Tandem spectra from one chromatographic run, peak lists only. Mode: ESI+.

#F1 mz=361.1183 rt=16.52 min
(81.0719 10)
(86.0949 10)
(228.0750 18)
(243.0769 10)
(243.0933 22)
(244.0956 35)
(254.0837 21)
(255.0888 75)
(271.0899 23)
(272.0859 69)
(272.1023 44)
(274.0822 14)
(283.0743 33)
(300.0877 100)
(300.1036 28)
(315.1098 82)
(315.1283 19)
(343.1122 22)

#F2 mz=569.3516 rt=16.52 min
(98.0962 4)
(120.0810 12)
(144.1033 33)
(155.1215 4)
(183.1162 34)
(213.1219 9)
(239.1699 29)
(267.1764 7)
(284.2766 7)
(285.1779 100)
(330.1356 4)
(419.2399 13)
(523.1987 15)
(551.2838 45)
(569.3527 10)

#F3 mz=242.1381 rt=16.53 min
(55.0591 21)
(55.9345 4)
(83.0455 21)
(129.0473 3)
(140.0748 20)
(154.0893 9)
(172.8647 13)
(178.1217 16)
(196.1320 100)
(198.0839 7)

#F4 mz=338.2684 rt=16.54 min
(146.0662 7)
(148.0703 4)
(148.1081 4)
(150.0912 9)
(161.0751 6)
(162.0911 23)
(176.1121 13)
(177.1151 18)
(190.1242 12)
(192.0712 4)
(218.1390 4)
(218.1584 7)
(266.0748 6)
(274.1473 5)
(302.2417 43)
(320.1653 5)
(320.2516 100)
(338.2692 46)

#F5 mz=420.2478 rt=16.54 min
(70.0680 9)
(86.0998 4)
(96.0439 10)
(116.0679 3)
(120.0755 5)
(128.0696 5)
(149.0202 9)
(154.1567 4)
(182.1522 15)
(192.0927 6)
(209.1335 6)
(210.0109 4)
(261.1165 5)
(277.1696 6)
(277.1932 100)
(374.1100 8)

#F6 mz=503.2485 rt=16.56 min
(70.0675 16)
(72.0810 3)
(109.0673 3)
(120.0808 40)
(132.1090 4)
(144.1016 100)
(185.0965 3)
(195.0764 2)
(213.0880 4)
(249.0585 3)
(291.1707 9)
(314.1605 2)
(457.1054 4)
(503.2470 41)

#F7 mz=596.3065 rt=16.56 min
(70.0659 26)
(86.0997 21)
(120.0795 17)
(144.1006 41)
(209.0907 13)
(217.1324 15)
(241.1518 100)
(245.1268 33)
(255.1477 7)
(264.0919 5)
(328.1704 5)
(332.1695 8)
(354.1629 17)
(388.2121 25)
(388.2287 56)
(425.1939 18)
(483.2688 10)
(550.1773 17)

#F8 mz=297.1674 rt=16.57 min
(91.0568 5)
(120.0823 8)
(121.0808 14)
(122.0826 6)
(177.0009 7)
(179.0065 5)
(190.9978 17)
(192.9827 10)
(195.0805 6)
(203.0017 6)
(205.0134 13)
(207.0296 12)
(220.9566 6)
(248.9888 51)
(265.0174 53)
(279.1497 10)
(281.0482 100)
(297.1649 20)

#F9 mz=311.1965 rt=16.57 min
(67.0569 10)
(69.0730 16)
(73.0491 8)
(84.0458 11)
(86.0951 30)
(96.0464 9)
(114.0567 8)
(121.0345 9)
(149.0895 6)
(152.1049 100)
(154.1236 10)
(163.0820 7)
(170.1161 20)
(180.0994 8)
(194.1057 14)
(198.1176 28)
(269.1128 19)
(311.1941 13)

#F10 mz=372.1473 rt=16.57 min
(73.0488 33)
(74.0528 13)
(151.0431 14)
(207.0624 18)
(207.9971 14)
(227.1693 8)
(250.9688 37)
(251.9642 64)
(266.9973 33)
(267.9991 100)
(281.0413 9)
(282.0500 26)
(326.1333 8)
(354.1438 8)
(355.1032 28)
(356.0512 8)
(356.0721 37)
(372.1489 12)

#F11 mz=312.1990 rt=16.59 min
(77.0461 10)
(81.0389 15)
(84.0467 15)
(86.0942 5)
(95.0885 5)
(105.0720 11)
(112.9906 18)
(120.0812 100)
(152.1090 21)
(153.1129 82)
(180.1001 22)
(222.1098 17)
(222.1228 17)
(253.1069 9)
(267.1381 27)
(295.1279 29)
(295.1481 33)

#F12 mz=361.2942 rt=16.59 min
(81.0662 32)
(109.0631 28)
(133.1018 21)
(135.0849 31)
(137.0588 32)
(161.1306 46)
(167.0892 23)
(179.0817 24)
(183.1012 37)
(243.0895 56)
(246.1127 14)
(255.0911 14)
(272.0912 30)
(289.1404 15)
(299.1301 78)
(300.0889 78)
(315.1013 64)
(343.1148 100)

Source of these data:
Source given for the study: vinegar
MS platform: Agilent 5977B,  TripleTOF5600
This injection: material: commercial vinegar
Dataset: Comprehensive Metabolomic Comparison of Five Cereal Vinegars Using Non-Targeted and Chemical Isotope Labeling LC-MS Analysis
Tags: GC-MS, LC-MS
MassIVE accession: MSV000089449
